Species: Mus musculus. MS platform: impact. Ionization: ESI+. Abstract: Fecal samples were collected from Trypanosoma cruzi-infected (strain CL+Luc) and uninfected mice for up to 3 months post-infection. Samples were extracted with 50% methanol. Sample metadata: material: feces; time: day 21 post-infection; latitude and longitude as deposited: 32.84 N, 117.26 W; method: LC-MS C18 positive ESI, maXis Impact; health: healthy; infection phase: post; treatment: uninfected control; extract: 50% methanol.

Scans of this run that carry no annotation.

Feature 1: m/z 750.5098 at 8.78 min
87.050[246] 99.085[200] 103.044[193] 108.091[226] 115.081[212] 117.097[794] 157.126[280] 175.137[463] 186.129[323] 233.178[249] 389.254[287] 433.243[234] 447.294[358] 505.337[232] 549.328[293] 607.366[217] 665.413[234] 723.451[280] 747.485[999] 747.822[864] 748.156[581] 748.490[345]

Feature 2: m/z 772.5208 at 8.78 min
87.049[351] 99.086[455] 103.045[439] 108.091[233] 117.096[999] 157.125[437] 175.137[951] 186.128[374] 205.109[231] 233.177[624] 389.254[482] 419.227[238] 447.300[371] 477.265[327] 505.332[374] 535.310[236] 563.374[240] 593.354[340] 651.397[334] 709.430[406] 767.478[415] 768.478[274]

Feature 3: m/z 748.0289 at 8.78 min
99.086[375] 103.044[291] 108.092[318] 115.080[231] 117.095[741] 157.127[474] 175.137[999] 186.129[244] 233.177[489] 375.202[260] 389.252[315] 447.295[293] 491.283[355] 505.336[240] 549.327[245] 607.369[286] 665.412[273] 723.451[269] 744.840[481] 745.179[745] 745.513[616] 745.847[241]

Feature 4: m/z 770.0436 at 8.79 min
99.087[433] 103.044[309] 115.079[219] 117.096[999] 147.071[365] 157.122[277] 175.137[685] 186.129[318] 233.179[702] 331.211[233] 389.259[490] 419.227[248] 447.292[469] 505.336[295] 593.350[283] 651.396[350] 709.439[411] 766.018[266] 766.523[492] 767.015[256] 767.474[368] 768.476[243]

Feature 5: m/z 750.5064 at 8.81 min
103.044[245] 115.079[249] 117.096[615] 157.108[285] 157.125[208] 175.138[403] 186.128[309] 233.177[210] 331.216[276] 389.254[450] 433.248[211] 447.293[275] 491.285[266] 505.338[298] 549.325[218] 563.383[241] 665.410[259] 723.450[340] 747.484[820] 747.822[999] 748.149[580] 748.490[423]

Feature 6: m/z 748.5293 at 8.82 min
99.086[296] 115.081[237] 117.096[999] 157.126[290] 175.137[717] 233.177[327] 255.160[191] 313.200[251] 389.253[283] 433.243[252] 447.296[282] 491.289[216] 505.337[259] 549.327[276] 607.370[325] 665.408[431] 723.457[307] 744.853[603] 745.182[975] 745.513[931] 745.852[292] 746.188[201]

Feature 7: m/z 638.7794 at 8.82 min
89.065[347] 115.078[347] 117.096[999] 133.090[520] 144.082[261] 175.135[621] 177.116[433] 233.183[238] 313.200[347] 331.208[350] 389.252[592] 426.255[246] 447.294[689] 455.777[232] 481.265[231] 505.335[445] 563.382[448] 597.348[347] 621.416[208] 635.409[263] 635.752[231] 636.148[221]

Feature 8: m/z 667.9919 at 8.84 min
99.085[245] 108.091[174] 115.079[143] 117.096[668] 133.091[187] 157.109[179] 157.127[181] 175.137[687] 186.129[189] 233.177[272] 313.200[264] 331.212[171] 389.253[383] 447.298[612] 505.335[372] 506.341[200] 563.378[373] 621.423[281] 664.428[999] 664.761[642] 665.097[420] 665.432[154]

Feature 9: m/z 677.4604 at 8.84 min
87.051[176] 89.066[179] 99.086[190] 103.044[271] 115.080[251] 117.096[402] 133.092[313] 157.127[251] 175.137[660] 389.254[256] 403.243[179] 447.288[218] 461.282[193] 505.336[309] 519.317[246] 563.378[315] 621.416[279] 641.436[999] 641.934[602] 642.438[438] 675.081[174] 675.476[240]

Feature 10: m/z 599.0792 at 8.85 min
87.049[135] 117.096[436] 133.091[105] 157.126[119] 175.138[261] 233.178[91] 313.203[120] 331.211[101] 363.163[207] 389.251[159] 396.223[90] 447.292[234] 479.249[91] 505.336[131] 512.311[121] 563.375[120] 595.707[113] 596.058[999] 596.390[739] 596.725[482] 597.059[180] 597.393[168]

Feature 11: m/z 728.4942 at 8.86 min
99.086[350] 115.081[245] 117.060[443] 117.096[999] 157.109[338] 157.127[623] 175.138[889] 186.129[343] 233.178[552] 313.200[266] 331.212[230] 389.225[332] 389.253[450] 447.263[457] 447.291[586] 505.300[453] 505.338[356] 563.345[473] 621.397[331] 679.423[462] 699.478[392] 703.456[296]

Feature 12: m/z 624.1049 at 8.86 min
87.050[28] 89.065[31] 99.086[30] 117.095[58] 133.092[40] 175.139[54] 313.202[32] 331.208[28] 389.252[50] 433.260[32] 437.235[32] 447.294[65] 475.995[29] 477.989[30] 491.307[34] 505.333[42] 540.008[88] 553.318[30] 563.378[40] 611.360[41] 621.417[53] 622.030[999]

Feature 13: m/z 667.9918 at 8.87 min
87.050[151] 115.080[243] 117.096[402] 133.093[150] 157.126[240] 175.137[216] 233.177[182] 313.203[160] 331.206[143] 389.252[330] 447.297[311] 448.295[129] 461.274[126] 505.337[323] 563.384[181] 621.419[234] 622.425[131] 664.090[163] 664.427[999] 664.763[793] 665.100[336] 665.428[201]

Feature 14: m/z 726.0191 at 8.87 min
99.087[323] 108.090[233] 115.080[258] 117.060[324] 117.096[999] 157.107[414] 157.127[460] 175.137[939] 186.126[317] 233.178[577] 331.211[337] 389.219[334] 389.256[435] 447.258[415] 447.294[480] 505.302[297] 505.343[295] 563.344[388] 621.391[386] 679.424[302] 699.476[237] 699.984[225]

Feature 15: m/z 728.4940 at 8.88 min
87.049[336] 99.086[280] 115.078[191] 117.060[220] 117.096[999] 157.126[493] 175.137[756] 233.178[244] 306.281[314] 313.202[199] 331.212[209] 389.220[308] 389.254[452] 447.260[414] 447.294[434] 505.299[391] 505.333[283] 563.339[313] 563.378[274] 621.379[254] 679.428[384] 699.478[286]

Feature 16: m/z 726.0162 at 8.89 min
87.050[244] 99.085[315] 108.091[202] 115.080[329] 117.060[359] 117.095[999] 157.109[250] 157.128[296] 175.137[850] 186.130[387] 233.178[485] 389.218[254] 389.254[387] 447.265[284] 447.296[520] 505.305[239] 505.337[254] 563.340[313] 621.390[328] 679.432[325] 699.482[329] 722.495[294]

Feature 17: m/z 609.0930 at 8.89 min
89.065[215] 115.080[215] 117.096[999] 133.091[310] 157.109[232] 175.137[714] 177.116[260] 233.179[316] 313.200[260] 331.214[331] 389.252[834] 393.213[270] 411.254[211] 447.295[731] 487.325[215] 505.336[465] 509.292[239] 563.381[280] 567.337[328] 605.718[225] 606.055[299] 606.397[244]

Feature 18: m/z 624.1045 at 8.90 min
99.085[22] 115.082[26] 117.095[40] 133.093[32] 175.137[47] 177.118[22] 233.178[21] 389.252[47] 447.297[31] 477.985[34] 491.304[21] 505.335[46] 540.007[102] 553.318[30] 558.017[45] 563.375[32] 611.359[33] 620.730[64] 621.073[29] 621.411[34] 622.031[999]

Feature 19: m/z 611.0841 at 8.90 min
87.049[531] 115.082[481] 117.096[885] 133.089[324] 175.136[557] 177.116[331] 233.178[322] 313.202[372] 331.211[324] 371.242[328] 382.230[310] 389.252[999] 393.209[371] 440.772[299] 447.295[868] 448.297[299] 469.291[322] 505.333[780] 563.377[471] 585.372[426] 609.040[301] 609.348[562]

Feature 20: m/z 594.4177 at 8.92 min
87.050[350] 89.063[284] 115.080[479] 117.097[999] 133.091[367] 157.127[360] 175.136[644] 233.182[289] 313.204[310] 331.205[290] 349.185[420] 371.248[280] 389.249[900] 418.257[372] 447.294[795] 448.302[338] 465.270[331] 505.335[887] 563.374[498] 581.350[380] 591.391[425] 592.380[316]

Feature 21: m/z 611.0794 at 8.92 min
87.050[456] 89.067[337] 115.079[284] 117.096[999] 144.082[356] 175.138[619] 233.176[330] 313.199[290] 331.215[346] 371.242[328] 382.224[308] 389.252[572] 393.218[588] 440.268[379] 447.295[569] 498.309[344] 505.340[462] 509.291[294] 527.343[296] 563.380[443] 609.027[437] 609.355[548]

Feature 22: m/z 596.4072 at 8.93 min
87.050[509] 115.080[299] 117.096[841] 133.091[357] 157.126[246] 175.139[416] 233.177[412] 331.211[377] 349.188[269] 351.228[244] 371.243[499] 389.247[819] 407.228[358] 418.257[308] 447.293[999] 465.270[252] 505.334[871] 523.308[286] 534.344[290] 563.367[439] 564.380[271] 581.357[288]

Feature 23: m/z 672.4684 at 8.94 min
87.050[74] 99.085[123] 115.080[77] 117.096[233] 133.089[132] 144.083[69] 157.126[58] 166.094[88] 175.137[97] 177.116[79] 233.179[94] 389.245[67] 447.293[107] 593.385[60] 614.748[74] 615.078[79] 651.425[64] 669.094[140] 669.449[301] 669.952[172] 670.456[999] 670.958[609]

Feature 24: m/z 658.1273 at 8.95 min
87.051[280] 89.065[372] 99.086[540] 115.079[528] 117.096[999] 133.090[677] 144.080[348] 157.128[378] 175.136[864] 177.115[355] 233.179[447] 389.256[418] 393.209[305] 429.283[280] 447.289[521] 449.270[310] 505.323[339] 563.377[317] 637.420[282] 639.394[330] 655.090[328] 655.439[387]

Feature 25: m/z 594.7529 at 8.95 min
87.048[316] 103.045[517] 115.081[311] 117.096[695] 144.081[322] 175.138[837] 233.184[313] 313.203[618] 349.181[368] 371.239[271] 389.256[717] 419.261[456] 447.292[839] 465.267[331] 476.304[404] 505.331[699] 523.311[329] 563.369[564] 591.386[999] 591.884[284] 592.125[458] 592.379[286]

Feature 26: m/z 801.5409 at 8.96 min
87.050[24] 99.086[42] 103.045[23] 115.081[32] 117.096[78] 157.109[40] 157.127[46] 175.136[71] 186.128[46] 233.178[47] 331.212[21] 389.251[36] 419.227[30] 447.293[43] 477.271[21] 505.337[27] 563.379[24] 593.356[42] 651.392[29] 709.432[31] 767.479[40] 801.530[999]

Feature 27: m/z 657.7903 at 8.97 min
87.050[385] 89.066[746] 99.085[466] 108.091[393] 115.081[302] 117.096[793] 133.090[999] 144.081[321] 157.129[264] 175.138[924] 177.115[419] 233.178[347] 313.204[318] 349.186[357] 371.246[279] 389.253[512] 447.291[541] 563.384[267] 621.418[300] 623.401[288] 654.415[280] 655.432[350]

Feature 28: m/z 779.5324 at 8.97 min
87.050[261] 99.085[447] 103.044[326] 108.091[294] 117.096[999] 157.110[396] 157.127[496] 175.137[894] 186.128[410] 233.178[500] 375.200[409] 389.256[627] 433.242[477] 447.294[494] 491.285[338] 505.335[321] 549.328[461] 563.376[354] 607.365[262] 665.407[585] 693.991[389] 723.449[444]

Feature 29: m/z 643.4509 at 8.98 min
89.065[313] 99.086[379] 115.080[269] 117.097[977] 133.090[837] 157.129[487] 175.137[999] 177.116[424] 233.179[398] 331.211[295] 363.199[244] 389.253[471] 435.260[332] 447.294[603] 451.212[257] 463.290[272] 505.335[267] 579.377[276] 625.345[272] 640.087[266] 640.418[500] 641.436[436]

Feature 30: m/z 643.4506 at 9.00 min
87.049[227] 89.065[404] 115.080[340] 117.096[999] 133.091[544] 157.125[418] 175.136[626] 177.116[203] 186.128[241] 233.181[273] 313.201[214] 331.212[245] 389.252[385] 405.247[207] 433.276[231] 437.239[227] 447.298[483] 491.311[315] 505.330[691] 621.418[260] 640.076[280] 640.415[397]
